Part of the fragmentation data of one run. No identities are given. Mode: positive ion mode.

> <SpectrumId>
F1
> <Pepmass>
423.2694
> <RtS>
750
Mass | int
:-: | :-:
85.894 | 71
98.970 | 72
117.967 | 72
126.998 | 100
128.981 | 79
129.983 | 91
135.114 | 79
137.099 | 75
140.066 | 75
144.988 | 70
147.080 | 80
163.146 | 72
174.989 | 71
175.159 | 92
176.983 | 71
179.084 | 95
185.016 | 79
190.998 | 79
197.059 | 88
199.000 | 76
203.010 | 78
211.148 | 76
222.109 | 83
227.078 | 79
244.134 | 83
253.072 | 90
298.138 | 92
307.104 | 80
310.061 | 75
337.258 | 72
337.302 | 76
339.210 | 76
355.255 | 76
387.098 | 75
421.245 | 78
423.271 | 88

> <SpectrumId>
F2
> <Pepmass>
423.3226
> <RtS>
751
Mass | int
:-: | :-:
93.071 | 5
109.103 | 7
119.090 | 6
133.081 | 4
135.961 | 6
137.057 | 6
150.077 | 5
165.022 | 6
165.069 | 4
170.998 | 5
171.135 | 4
173.018 | 4
175.000 | 4
175.150 | 4
176.988 | 4
184.989 | 5
185.985 | 5
186.137 | 5
189.006 | 5
197.207 | 4
203.018 | 4
212.093 | 6
237.052 | 5
252.124 | 7
253.183 | 5
263.127 | 5
282.134 | 5
294.146 | 5
313.208 | 7
331.233 | 5
331.334 | 5
340.177 | 4
375.085 | 5
387.255 | 5
421.211 | 6
423.320 | 100

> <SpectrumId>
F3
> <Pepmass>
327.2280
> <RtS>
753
Mass | int
:-: | :-:
55.981 | 7
111.115 | 9
115.965 | 8
121.098 | 7
122.102 | 11
132.052 | 7
150.055 | 7
151.138 | 9
161.130 | 9
165.120 | 12
165.166 | 8
167.036 | 7
171.997 | 8
172.992 | 8
173.866 | 8
184.022 | 7
185.874 | 10
198.051 | 9
211.107 | 8
212.010 | 8
215.186 | 9
215.884 | 9
230.026 | 7
230.892 | 11
233.892 | 8
251.985 | 8
256.069 | 7
263.189 | 8
269.857 | 10
271.234 | 10
284.128 | 10
284.297 | 10
286.142 | 9
325.211 | 10
325.248 | 8
327.229 | 100

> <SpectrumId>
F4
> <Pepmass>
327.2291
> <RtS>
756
Mass | int
:-: | :-:
73.943 | 8
95.045 | 8
97.099 | 9
98.102 | 8
107.086 | 10
119.081 | 8
121.112 | 8
124.114 | 10
125.063 | 10
135.042 | 8
145.105 | 8
147.121 | 9
149.095 | 12
149.130 | 13
159.009 | 8
161.134 | 7
165.111 | 8
167.069 | 9
183.166 | 9
186.224 | 10
192.876 | 7
201.089 | 11
219.873 | 8
227.138 | 8
230.895 | 10
233.893 | 8
249.188 | 8
255.055 | 15
255.901 | 8
256.890 | 8
281.154 | 7
282.058 | 10
284.307 | 18
286.283 | 10
296.938 | 9
327.229 | 100

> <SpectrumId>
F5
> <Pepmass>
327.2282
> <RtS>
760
Mass | int
:-: | :-:
95.088 | 7
98.960 | 6
107.090 | 8
115.969 | 5
116.974 | 6
128.062 | 6
152.061 | 7
163.154 | 5
165.128 | 7
167.147 | 6
171.081 | 6
173.974 | 6
175.153 | 8
176.996 | 7
179.089 | 6
185.127 | 6
186.221 | 9
202.866 | 6
203.152 | 6
206.098 | 8
208.017 | 6
211.145 | 6
216.885 | 6
222.863 | 6
230.892 | 6
239.876 | 6
241.165 | 7
257.149 | 6
263.899 | 7
265.228 | 7
285.178 | 6
290.262 | 6
325.217 | 5
325.277 | 7
325.302 | 6
327.227 | 100

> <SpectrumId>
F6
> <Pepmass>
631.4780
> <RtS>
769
Mass | int
:-: | :-:
113.056 | 10
119.081 | 11
126.070 | 11
136.061 | 13
162.903 | 11
163.146 | 10
173.135 | 10
189.006 | 12
223.150 | 10
224.131 | 11
227.066 | 10
227.147 | 12
235.238 | 12
236.098 | 11
240.119 | 10
247.237 | 10
266.263 | 12
275.120 | 10
278.212 | 10
314.283 | 11
321.263 | 10
343.224 | 10
351.252 | 10
353.246 | 10
357.138 | 10
362.281 | 12
368.306 | 10
379.897 | 11
392.156 | 14
414.297 | 10
447.319 | 11
465.283 | 12
510.202 | 10
563.963 | 10
622.502 | 16
631.472 | 100

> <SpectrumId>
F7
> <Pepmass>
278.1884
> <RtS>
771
Mass | int
:-: | :-:
82.032 | 6
91.055 | 7
105.069 | 7
113.960 | 6
115.058 | 8
117.068 | 6
121.033 | 6
128.091 | 7
136.014 | 7
137.087 | 8
137.104 | 7
139.110 | 11
141.982 | 7
149.022 | 100
150.026 | 14
151.035 | 6
151.053 | 9
157.052 | 6
161.970 | 6
165.102 | 8
184.079 | 8
186.118 | 8
191.075 | 6
194.869 | 6
201.151 | 6
202.077 | 11
210.937 | 8
212.122 | 8
217.181 | 6
218.114 | 8
223.115 | 8
231.116 | 8
234.127 | 15
235.126 | 10
238.149 | 7
257.171 | 9

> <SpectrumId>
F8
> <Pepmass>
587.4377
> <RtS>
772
Mass | int
:-: | :-:
101.062 | 9
109.098 | 11
131.035 | 9
148.072 | 10
157.105 | 9
160.091 | 12
163.179 | 10
164.156 | 10
185.121 | 10
197.129 | 10
199.141 | 10
204.051 | 9
212.146 | 9
214.133 | 8
218.193 | 9
237.181 | 10
249.122 | 9
253.195 | 9
266.112 | 11
299.134 | 49
301.137 | 15
302.143 | 9
305.142 | 11
317.126 | 8
332.258 | 12
360.761 | 9
385.184 | 8
391.778 | 9
405.782 | 10
409.277 | 9
434.319 | 11
523.183 | 11
543.898 | 10
558.021 | 12
561.191 | 10
587.439 | 100

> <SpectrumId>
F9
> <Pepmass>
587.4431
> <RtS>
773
Mass | int
:-: | :-:
107.088 | 7
119.084 | 6
125.059 | 8
126.839 | 6
147.121 | 6
159.119 | 6
163.919 | 6
175.142 | 6
181.804 | 6
186.126 | 6
187.148 | 6
198.090 | 6
202.125 | 6
205.160 | 7
209.128 | 9
210.092 | 6
211.162 | 9
221.152 | 10
255.055 | 6
257.129 | 6
266.177 | 7
271.145 | 8
283.117 | 6
294.156 | 7
297.174 | 7
299.138 | 100
299.213 | 8
300.143 | 29
301.144 | 14
311.217 | 6
343.172 | 9
351.261 | 6
363.291 | 6
550.277 | 7
585.431 | 10
587.445 | 60

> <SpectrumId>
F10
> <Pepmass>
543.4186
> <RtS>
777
Mass | int
:-: | :-:
58.906 | 8
140.073 | 7
147.121 | 8
167.077 | 8
215.885 | 11
233.898 | 9
238.858 | 9
239.245 | 6
244.175 | 7
246.113 | 7
248.125 | 7
250.958 | 8
256.980 | 7
260.016 | 7
264.271 | 8
271.817 | 7
284.819 | 6
285.813 | 8
299.674 | 9
327.219 | 7
335.308 | 8
340.277 | 8
341.202 | 9
373.148 | 8
374.200 | 7
412.222 | 7
423.182 | 8
427.154 | 8
432.201 | 7
463.207 | 7
473.150 | 8
475.124 | 7
475.189 | 8
504.182 | 10
528.115 | 10
543.421 | 100

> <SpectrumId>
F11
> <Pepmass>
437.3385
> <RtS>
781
Mass | int
:-: | :-:
111.084 | 10
116.969 | 9
139.007 | 8
140.068 | 10
141.011 | 9
153.023 | 9
156.003 | 8
156.107 | 9
167.044 | 10
168.992 | 10
170.995 | 13
177.007 | 10
193.009 | 9
193.106 | 9
195.064 | 15
203.022 | 9
213.044 | 9
231.179 | 10
241.186 | 9
242.008 | 10
243.051 | 15
254.152 | 8
255.094 | 9
258.969 | 9
260.962 | 8
267.196 | 11
297.928 | 10
315.161 | 13
325.216 | 10
349.188 | 16
392.341 | 9
417.306 | 9
435.248 | 9
435.327 | 13
435.370 | 13
437.340 | 100

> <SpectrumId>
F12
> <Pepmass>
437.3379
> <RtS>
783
Mass | int
:-: | :-:
111.090 | 6
130.998 | 5
137.094 | 6
141.068 | 5
145.131 | 5
150.067 | 6
151.080 | 5
158.994 | 7
167.033 | 5
172.986 | 5
175.145 | 6
178.040 | 6
178.125 | 5
183.072 | 6
184.889 | 6
185.005 | 8
191.070 | 5
197.067 | 5
199.000 | 5
201.022 | 6
260.240 | 6
263.170 | 5
273.083 | 6
273.136 | 5
274.106 | 5
293.999 | 6
313.162 | 9
343.331 | 5
349.256 | 6
372.296 | 5
394.983 | 5
401.130 | 6
435.157 | 5
435.244 | 5
435.321 | 11
437.338 | 100

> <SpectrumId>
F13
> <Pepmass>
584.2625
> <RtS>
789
Mass | int
:-: | :-:
227.116 | 5
271.107 | 4
286.131 | 21
287.134 | 3
297.122 | 5
299.139 | 100
300.142 | 22
301.148 | 3
584.260 | 6

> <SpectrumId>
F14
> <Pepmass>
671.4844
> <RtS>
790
Mass | int
:-: | :-:
105.067 | 4
135.107 | 4
153.087 | 4
161.137 | 4
166.092 | 4
185.013 | 5
217.108 | 4
269.132 | 5
277.155 | 4
283.147 | 4
283.264 | 4
297.243 | 4
300.145 | 4
321.169 | 7
325.205 | 4
329.241 | 8
330.244 | 5
337.178 | 4
341.220 | 4
346.239 | 4
349.141 | 4
361.033 | 4
363.253 | 4
376.257 | 6
401.357 | 4
408.300 | 4
416.304 | 4
463.925 | 4
571.391 | 4
626.476 | 4
633.401 | 4
639.453 | 4
668.405 | 5
668.593 | 4
669.463 | 14
671.483 | 100

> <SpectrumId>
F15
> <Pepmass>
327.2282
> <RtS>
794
Mass | int
:-: | :-:
103.052 | 13
107.085 | 11
109.105 | 10
121.101 | 9
137.171 | 10
141.122 | 11
145.100 | 9
147.121 | 10
152.019 | 10
156.172 | 10
159.117 | 9
160.879 | 10
179.179 | 9
184.119 | 13
193.103 | 9
196.950 | 12
199.020 | 10
201.191 | 12
206.112 | 10
224.146 | 11
230.002 | 11
235.893 | 11
238.124 | 10
238.892 | 10
239.144 | 10
241.168 | 10
245.157 | 11
255.198 | 10
256.261 | 27
256.298 | 12
257.149 | 10
257.265 | 10
259.125 | 10
285.270 | 14
325.215 | 13
327.229 | 100

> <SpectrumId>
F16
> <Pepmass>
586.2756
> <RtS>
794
Mass | int
:-: | :-:
227.115 | 4
286.131 | 23
287.134 | 5
288.145 | 14
297.121 | 4
299.138 | 100
300.141 | 21
301.153 | 43
302.157 | 9
586.276 | 4

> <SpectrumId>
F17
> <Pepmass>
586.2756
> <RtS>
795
Mass | int
:-: | :-:
271.107 | 4
286.130 | 22
287.134 | 5
288.145 | 15
299.139 | 100
300.141 | 18
301.153 | 50
302.156 | 10

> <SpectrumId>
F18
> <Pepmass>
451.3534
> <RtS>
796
Mass | int
:-: | :-:
105.036 | 10
137.132 | 11
143.086 | 9
147.111 | 10
155.014 | 9
165.163 | 12
184.006 | 12
187.038 | 19
190.126 | 10
199.143 | 11
201.168 | 13
202.097 | 9
213.018 | 12
213.912 | 8
225.046 | 9
231.134 | 8
248.138 | 11
251.043 | 9
254.104 | 9
267.063 | 11
282.215 | 9
283.104 | 9
335.130 | 10
343.121 | 8
354.214 | 8
370.855 | 11
375.331 | 9
382.229 | 10
397.127 | 9
405.317 | 8
407.248 | 10
429.148 | 10
435.372 | 9
449.226 | 9
449.296 | 11
451.353 | 100

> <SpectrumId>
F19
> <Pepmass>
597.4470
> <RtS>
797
Mass | int
:-: | :-:
124.085 | 10
145.050 | 11
162.099 | 10
177.118 | 12
178.101 | 12
191.903 | 10
197.227 | 15
199.127 | 12
223.213 | 12
245.228 | 10
247.124 | 18
247.165 | 18
248.141 | 17
257.031 | 11
263.241 | 12
277.211 | 12
280.237 | 10
306.077 | 12
318.217 | 21
319.227 | 12
320.224 | 11
328.356 | 12
329.214 | 11
342.123 | 13
355.184 | 10
356.005 | 11
414.914 | 10
431.276 | 10
452.289 | 11
467.077 | 13
475.380 | 11
493.407 | 12
594.399 | 12
595.374 | 14
595.429 | 32
597.444 | 100

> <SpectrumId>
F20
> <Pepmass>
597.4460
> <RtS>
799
Mass | int
:-: | :-:
88.863 | 9
92.920 | 9
107.079 | 9
119.034 | 10
119.084 | 10
134.069 | 10
185.882 | 9
189.121 | 8
199.115 | 9
201.002 | 11
213.898 | 8
233.169 | 8
247.126 | 13
256.209 | 10
279.287 | 8
280.231 | 9
299.244 | 8
302.253 | 15
303.194 | 8
316.199 | 15
318.214 | 13
319.282 | 9
333.287 | 9
340.904 | 9
346.228 | 9
351.246 | 9
372.031 | 9
433.723 | 8
435.360 | 10
437.191 | 9
508.977 | 9
530.442 | 10
595.320 | 8
595.385 | 17
595.434 | 16
597.453 | 100

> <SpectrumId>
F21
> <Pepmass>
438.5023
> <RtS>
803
Mass | int
:-: | :-:
137.108 | 5
149.131 | 5
153.021 | 5
161.134 | 6
170.029 | 6
179.031 | 6
181.028 | 5
183.023 | 5
184.984 | 5
186.015 | 7
187.025 | 6
187.145 | 6
203.028 | 7
203.135 | 6
207.029 | 6
214.246 | 12
215.033 | 6
232.114 | 6
242.287 | 6
247.178 | 6
264.264 | 5
267.167 | 5
270.316 | 6
286.223 | 7
327.161 | 5
328.140 | 5
331.240 | 5
351.206 | 6
352.193 | 5
353.224 | 5
354.181 | 6
357.146 | 6
381.313 | 6
391.165 | 5
393.145 | 6
438.502 | 100

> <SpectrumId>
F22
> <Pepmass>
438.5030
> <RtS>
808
Mass | int
:-: | :-:
49.956 | 10
126.070 | 10
149.020 | 24
149.136 | 12
157.025 | 10
158.979 | 10
163.965 | 9
168.037 | 10
169.108 | 8
184.891 | 9
185.888 | 9
188.998 | 10
196.081 | 9
207.118 | 9
223.136 | 9
239.085 | 10
255.163 | 8
257.174 | 10
259.068 | 12
270.308 | 10
271.129 | 9
271.316 | 10
274.027 | 11
278.262 | 12
306.741 | 9
311.123 | 10
314.187 | 12
315.157 | 9
316.956 | 10
321.167 | 10
324.234 | 11
327.226 | 9
339.123 | 10
400.116 | 9
416.231 | 9
438.502 | 100

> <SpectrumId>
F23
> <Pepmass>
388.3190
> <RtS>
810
Mass | int
:-: | :-:
60.058 | 11
65.967 | 11
119.983 | 10
121.028 | 10
149.023 | 100
158.008 | 7
158.991 | 10
159.119 | 11
163.149 | 7
167.029 | 19
172.127 | 8
175.116 | 7
180.099 | 9
184.885 | 8
185.888 | 7
196.900 | 7
197.190 | 9
203.019 | 10
213.157 | 11
217.190 | 11
223.058 | 8
226.127 | 7
279.078 | 7
281.124 | 7
284.785 | 7
285.064 | 8
285.181 | 8
307.240 | 8
312.797 | 8
326.145 | 9
341.208 | 9
342.315 | 8
343.183 | 8
343.209 | 9
344.248 | 7
386.297 | 8

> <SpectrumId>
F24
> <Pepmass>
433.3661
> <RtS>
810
Mass | int
:-: | :-:
116.974 | 8
121.057 | 7
121.098 | 10
131.010 | 9
139.113 | 9
149.095 | 7
151.076 | 15
151.145 | 8
152.083 | 15
153.085 | 9
159.117 | 8
162.104 | 9
164.081 | 21
165.087 | 11
173.100 | 9
175.079 | 10
179.030 | 10
187.019 | 7
191.104 | 49
192.115 | 8
193.114 | 7
203.107 | 8
205.120 | 10
212.998 | 8
238.883 | 8
243.005 | 7
303.052 | 8
311.189 | 7
313.165 | 7
327.237 | 8
349.137 | 8
373.186 | 8
378.194 | 8
399.338 | 8
415.159 | 8
431.178 | 100

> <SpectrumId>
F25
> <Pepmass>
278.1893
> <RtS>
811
Mass | int
:-: | :-:
96.065 | 7
117.074 | 7
121.026 | 6
121.061 | 6
121.090 | 6
136.100 | 7
147.080 | 6
148.840 | 7
149.023 | 100
150.028 | 11
153.069 | 7
158.095 | 10
184.092 | 8
185.124 | 7
186.123 | 6
191.088 | 6
192.138 | 6
198.140 | 6
206.092 | 6
207.218 | 8
210.900 | 6
213.114 | 8
217.975 | 6
220.108 | 8
225.117 | 7
225.977 | 7
231.173 | 9
233.898 | 7
234.121 | 15
236.145 | 9
248.137 | 6
249.150 | 11
262.152 | 6
263.161 | 7
276.213 | 7
278.189 | 27

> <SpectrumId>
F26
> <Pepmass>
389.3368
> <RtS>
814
Mass | int
:-: | :-:
91.053 | 10
107.088 | 16
121.099 | 10
122.034 | 9
135.042 | 9
149.023 | 100
150.025 | 23
151.109 | 11
159.092 | 9
159.119 | 12
161.960 | 9
167.033 | 17
175.077 | 17
184.889 | 10
189.089 | 11
191.070 | 10
193.089 | 10
199.152 | 11
203.025 | 10
216.210 | 9
235.220 | 12
237.181 | 9
262.206 | 9
266.927 | 9
267.002 | 8
279.171 | 10
296.335 | 9
303.087 | 10
305.896 | 8
317.817 | 9
318.100 | 9
331.150 | 10
355.264 | 17
387.193 | 10
387.330 | 12
389.340 | 31

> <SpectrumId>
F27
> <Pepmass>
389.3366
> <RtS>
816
Mass | int
:-: | :-:
51.898 | 8
104.055 | 6
121.098 | 6
122.100 | 5
134.113 | 6
138.979 | 7
145.100 | 6
149.023 | 100
150.028 | 12
157.097 | 9
195.133 | 6
213.041 | 6
223.088 | 6
224.057 | 6
241.171 | 6
243.188 | 7
255.179 | 6
259.177 | 7
273.235 | 6
279.158 | 5
298.182 | 6
300.197 | 9
308.904 | 7
321.114 | 7
331.222 | 7
333.208 | 7
335.232 | 7
337.251 | 7
341.201 | 6
342.289 | 6
343.227 | 6
345.260 | 6
348.978 | 8
349.191 | 6
386.895 | 8
389.338 | 30

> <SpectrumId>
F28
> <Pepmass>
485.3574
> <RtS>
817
Mass | int
:-: | :-:
109.101 | 9
118.984 | 11
140.108 | 10
151.116 | 13
158.971 | 12
160.086 | 11
171.008 | 11
172.083 | 10
174.987 | 10
175.066 | 10
186.015 | 11
207.106 | 10
209.085 | 10
209.136 | 10
220.950 | 9
253.088 | 10
255.824 | 11
261.184 | 11
270.272 | 13
271.077 | 9
280.188 | 10
284.810 | 13
303.232 | 11
315.193 | 11
326.290 | 14
327.223 | 11
332.718 | 14
333.095 | 10
355.266 | 10
356.159 | 10
361.169 | 9
410.234 | 10
412.286 | 9
471.068 | 11
483.374 | 9
485.358 | 100

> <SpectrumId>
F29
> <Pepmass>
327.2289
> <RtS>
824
Mass | int
:-: | :-:
111.120 | 4
115.085 | 5
115.963 | 10
133.102 | 5
135.119 | 4
156.145 | 5
163.078 | 4
169.162 | 4
186.222 | 8
189.116 | 6
203.866 | 4
203.887 | 5
204.864 | 4
207.078 | 4
210.885 | 4
213.076 | 4
215.127 | 5
215.887 | 8
217.885 | 8
220.880 | 6
228.906 | 4
229.108 | 5
229.893 | 4
235.100 | 4
238.880 | 11
245.890 | 4
251.910 | 6
252.911 | 5
253.901 | 5
258.882 | 4
279.988 | 5
283.184 | 5
288.156 | 4
325.214 | 9
325.317 | 6
327.229 | 100

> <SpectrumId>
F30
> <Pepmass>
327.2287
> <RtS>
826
Mass | int
:-: | :-:
97.079 | 5
103.078 | 5
109.102 | 8
116.107 | 5
116.969 | 5
120.083 | 6
128.968 | 5
140.985 | 5
147.145 | 5
149.130 | 6
158.068 | 5
165.112 | 7
177.166 | 6
186.221 | 4
195.122 | 4
202.875 | 6
207.121 | 5
210.884 | 8
217.891 | 4
220.119 | 4
221.871 | 4
228.179 | 4
233.902 | 9
235.896 | 5
238.875 | 4
238.913 | 4
250.093 | 5
251.907 | 4
256.265 | 8
261.891 | 4
284.290 | 6
301.839 | 5
310.233 | 4
325.180 | 4
325.217 | 19
327.229 | 100

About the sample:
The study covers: Homo sapiens, Rattus norvegicus
Instrument: maXis
Preparation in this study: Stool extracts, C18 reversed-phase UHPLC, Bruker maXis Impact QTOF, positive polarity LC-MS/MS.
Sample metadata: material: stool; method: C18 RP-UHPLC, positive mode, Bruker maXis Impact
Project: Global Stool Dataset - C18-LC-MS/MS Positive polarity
